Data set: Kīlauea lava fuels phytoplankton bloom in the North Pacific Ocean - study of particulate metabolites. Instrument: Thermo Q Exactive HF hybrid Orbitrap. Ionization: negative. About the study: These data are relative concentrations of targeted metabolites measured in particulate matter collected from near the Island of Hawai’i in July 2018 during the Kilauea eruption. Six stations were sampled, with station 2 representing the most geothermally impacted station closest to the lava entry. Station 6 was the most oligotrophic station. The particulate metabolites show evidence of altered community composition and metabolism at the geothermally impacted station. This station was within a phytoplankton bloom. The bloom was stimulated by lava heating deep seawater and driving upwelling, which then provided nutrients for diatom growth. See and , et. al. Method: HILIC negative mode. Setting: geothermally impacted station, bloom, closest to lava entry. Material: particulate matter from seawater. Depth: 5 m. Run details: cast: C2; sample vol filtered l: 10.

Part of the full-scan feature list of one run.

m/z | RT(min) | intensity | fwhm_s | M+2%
118.0402 | 13.22 | 1.2e5 | 20 | -
238.8703 | 13.22 | 8.7e4 | 23 | -
110.9335 | 13.22 | 7.0e4 | 33 | -
130.0402 | 13.22 | 6.6e4 | 6 | -
157.0151 | 13.23 | 3.0e5 | 121 | -
164.9388 | 13.23 | 9.3e4 | 27 | -
60.9791 | 13.23 | 9.1e4 | 12 | -
190.9183 | 13.23 | 8.1e4 | 17 | -
88.0029 | 13.23 | 7.2e4 | 20 | -
60.9670 | 13.25 | 1.6e5 | 8 | -
167.9966 | 13.25 | 1.3e5 | 6 | -
138.0188 | 13.25 | 9.2e4 | 74 | -
140.9647 | 13.25 | 9.2e4 | 16 | -
169.8332 | 13.25 | 6.0e4 | 13 | -
225.7959 | 13.25 | 5.7e4 | 7 | -
93.0335 | 13.27 | 2.2e5 | 14 | -
132.0558 | 13.27 | 2.1e5 | 14 | -
60.9566 | 13.27 | 2.0e5 | 29 | -
91.0290 | 13.27 | 1.4e5 | 14 | -
105.0448 | 13.27 | 1.1e5 | 7 | -
148.0509 | 13.27 | 1.1e5 | 8 | -
134.0351 | 13.27 | 1.0e5 | 14 | -
157.0512 | 13.27 | 1.0e5 | 7 | -
276.9888 | 13.28 | 3.3e5 | 7 | -
60.9742 | 13.28 | 1.4e5 | 6 | -
61.0088 | 13.28 | 1.2e5 | 19 | -
227.7370 | 13.28 | 1.2e5 | 17 | -
87.0076 | 13.28 | 8.6e4 | 21 | -
152.0347 | 13.28 | 6.2e4 | 11 | -
239.8713 | 13.28 | 5.9e4 | 8 | -
154.9468 | 13.28 | 5.3e4 | 8 | -
214.0804 | 13.30 | 2.6e5 | 45 | -
61.0170 | 13.30 | 2.0e5 | 23 | -
179.0557 | 13.30 | 1.7e5 | 9 | -
114.9352 | 13.31 | 3.4e5 | 27 | -
87.0440 | 13.31 | 1.9e5 | 45 | -
145.0512 | 13.33 | 1.7e5 | 7 | -
128.0344 | 13.33 | 5.4e4 | 28 | -
161.0450 | 13.34 | 5.8e4 | 6 | -
117.9277 | 13.34 | 4.7e4 | 7 | -
